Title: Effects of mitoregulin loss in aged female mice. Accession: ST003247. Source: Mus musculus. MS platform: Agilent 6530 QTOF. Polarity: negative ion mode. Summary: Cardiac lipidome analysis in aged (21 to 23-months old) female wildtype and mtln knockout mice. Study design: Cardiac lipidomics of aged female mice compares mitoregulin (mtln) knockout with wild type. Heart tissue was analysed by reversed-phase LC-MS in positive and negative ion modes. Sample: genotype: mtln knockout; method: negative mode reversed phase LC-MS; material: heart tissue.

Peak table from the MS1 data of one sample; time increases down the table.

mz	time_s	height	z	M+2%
150.0	17	2.5e2	-	-
355.9	37	3.1e2	-	-
149.0	44	5.0e2	-	-
330.0	45	4.2e2	-	-
249.0	45	3.7e2	-	-
256.0	45	3.4e2	-	-
112.1	46	2.8e2	-	-
231.0	47	3.8e2	-	-
127.1	47	3.3e2	-	-
273.1	47	4.3e2	-	-
289.1	47	3.3e2	-	-
128.0	47	3.0e2	-	-
298.1	47	2.3e2	-	-
287.0	48	5.1e2	-	-
283.1	48	4.0e2	-	-
222.1	48	3.5e2	-	-
148.0	48	3.0e2	-	-
119.0	49	4.8e2	-	-
135.0	49	4.4e2	-	-
812.5	49	4.1e2	-	-
201.0	49	3.8e2	-	-
333.1	49	3.5e2	-	-
583.4	49	3.5e2	-	-
225.0	49	3.2e2	-	-
382.2	50	4.1e2	-	-
386.1	50	3.5e2	-	-
189.1	50	3.3e2	-	-
1095.7	50	4.3e2	1	-
263.0	50	2.9e2	-	-
164.1	51	3.6e2	-	-
912.5	51	2.8e2	-	-
508.2	52	4.1e2	-	-
209.1	52	4.0e2	-	-
103.0	52	3.8e2	-	-
339.1	52	3.8e2	-	-
387.2	52	3.8e2	-	-
173.0	52	3.6e2	-	-
214.1	53	5.1e2	-	-
137.0	53	3.8e2	-	-
1239.7	53	3.6e2	-	-
121.0	54	4.8e2	-	-
228.2	55	4.3e2	-	-
217.0	55	4.0e2	-	-
293.1	55	2.7e2	-	-
476.2	56	3.5e2	-	-
177.0	57	3.5e2	-	-
502.2	60	4.5e2	-	-
261.1	62	3.7e2	-	-
347.2	67	3.3e2	-	-
315.1	67	3.0e2	-	-
208.1	68	3.4e2	-	-
426.2	69	4.5e2	-	-
253.1	69	3.9e2	-	-
342.1	69	3.1e2	-	-
282.2	69	3.0e2	-	-
381.1	69	4.6e2	-	-
228.2	69	4.3e2	-	-
150.0	69	2.8e2	-	-
310.2	71	5.2e2	-	-
629.4	71	3.9e2	-	-
349.1	71	3.0e2	-	-
267.1	72	4.7e2	-	-
465.2	72	4.4e2	-	-
350.1	72	2.8e2	-	-
363.1	73	4.5e2	-	-
1378.9	73	3.3e2	1	-
223.1	73	3.0e2	-	-
835.4	73	2.8e2	-	-
235.2	74	3.4e2	-	-
295.2	74	3.2e2	-	-
187.1	75	3.8e2	-	-
453.3	75	3.6e2	-	-
239.1	76	5.1e2	-	-
213.1	77	3.8e2	-	-
499.4	79	3.1e2	-	-
313.2	83	4.2e2	-	-
535.2	84	4.1e2	-	-
581.3	85	3.8e2	-	-
430.3	87	3.5e2	-	-
484.3	87	3.2e2	-	-
239.2	88	4.8e2	-	-
289.1	89	4.6e2	-	-
363.2	89	4.1e2	-	-
317.2	89	3.5e2	-	-
512.2	94	2.4e2	-	-
353.2	96	4.8e2	-	-
507.3	99	2.7e2	-	-
565.3	100	5.1e2	-	-
539.1	102	3.6e2	-	-
395.1	105	3.0e2	-	-
233.2	106	4.3e2	-	-
304.2	106	3.8e2	-	-
538.2	106	2.5e2	-	-
761.5	108	3.2e2	-	-
269.2	109	3.3e2	-	-
362.2	117	3.7e2	-	-
150.0	117	2.6e2	-	-
591.1	121	3.4e2	-	-
367.2	122	4.4e2	-	-
553.3	123	3.7e2	-	-
537.1	125	3.1e2	-	-
279.2	126	3.8e2	-	-
318.7	127	4.5e2	-	-
388.3	129	3.4e2	-	-
605.1	137	3.7e2	-	-
591.3	138	4.8e2	-	-
648.3	139	4.4e2	-	-
242.2	139	3.0e2	-	-
623.3	140	2.8e2	-	-
388.3	140	2.5e2	-	-
1035.7	143	3.9e2	-	-
608.3	143	2.5e2	-	-
1036.7	145	2.5e2	-	-
337.1	147	4.9e2	-	-
583.3	148	2.7e2	-	-
255.2	150	5.3e2	-	-
423.2	150	3.8e2	-	-
444.3	154	3.8e2	-	-
572.4	155	5.3e2	-	-
478.3	159	4.0e2	-	-
144.1	164	5.2e2	-	-
470.3	164	5.1e2	-	-
436.3	168	4.4e2	-	-
318.7	170	4.4e2	-	-
437.2	176	4.4e2	-	-
150.0	182	2.7e2	-	-
462.3	183	4.0e2	-	-
276.8	201	2.6e2	-	-
636.3	209	4.3e2	-	-
359.2	217	3.8e2	-	-
370.3	217	2.6e2	-	-
564.3	219	5.2e2	-	-
863.5	220	5.2e2	-	-
671.3	222	5.2e2	-	-
653.4	226	5.1e2	-	-
783.3	226	4.6e2	-	-
283.2	227	4.5e2	-	-
757.6	227	3.2e2	-	-
318.7	229	3.1e2	-	-
253.2	229	3.7e2	-	-
681.4	230	2.7e2	-	-
466.3	233	4.5e2	-	-
473.3	233	3.2e2	-	-
124.0	234	5.1e2	-	-
367.2	234	4.8e2	-	-
593.1	234	3.3e2	-	-
680.3	236	5.3e2	-	-
311.2	241	4.3e2	-	-
325.2	242	4.2e2	-	-
378.3	242	3.7e2	-	-
339.2	242	3.3e2	-	-
100.9	242	2.4e2	-	-
445.2	245	3.8e2	-	-
503.2	245	3.2e2	-	-
299.3	246	4.5e2	-	-
726.3	246	4.1e2	-	-
459.2	249	4.9e2	-	-
1091.5	252	5.2e2	-	-
372.3	253	4.4e2	-	-
305.2	253	4.1e2	-	-
607.1	254	3.9e2	-	-
635.4	256	4.7e2	-	-
596.4	256	3.8e2	-	-
481.2	262	4.0e2	-	-
203.1	262	3.2e2	-	-
533.3	264	4.5e2	-	-
594.5	264	3.6e2	-	-
449.3	264	2.7e2	-	-
367.2	265	5.0e2	-	-
265.1	266	4.4e2	-	-
299.3	266	4.0e2	-	-
540.3	266	3.8e2	-	-
481.3	266	3.7e2	-	-
419.3	266	3.6e2	-	-
413.3	266	3.6e2	-	-
323.2	266	3.5e2	-	-
533.5	266	3.5e2	-	-
836.5	266	2.9e2	-	-
838.5	266	4.1e2	-	-
794.5	266	3.1e2	-	-
473.3	267	4.8e2	-	-
485.3	267	3.9e2	-	-
100.9	268	3.0e2	-	-
581.3	269	5.3e2	-	-
674.5	269	4.7e2	-	-
446.3	269	3.9e2	-	-
469.4	269	2.9e2	-	-
410.3	270	4.1e2	-	-
722.6	273	3.8e2	-	-
705.4	273	2.4e2	-	-
401.3	277	3.1e2	-	-
318.7	281	3.3e2	-	-
760.4	282	4.2e2	-	-
735.3	282	3.6e2	-	-
359.3	283	3.5e2	-	-
269.2	288	3.7e2	-	-
403.3	291	3.4e2	-	-
568.4	293	3.5e2	-	-
839.5	293	4.3e2	-	-
624.4	298	3.4e2	-	-
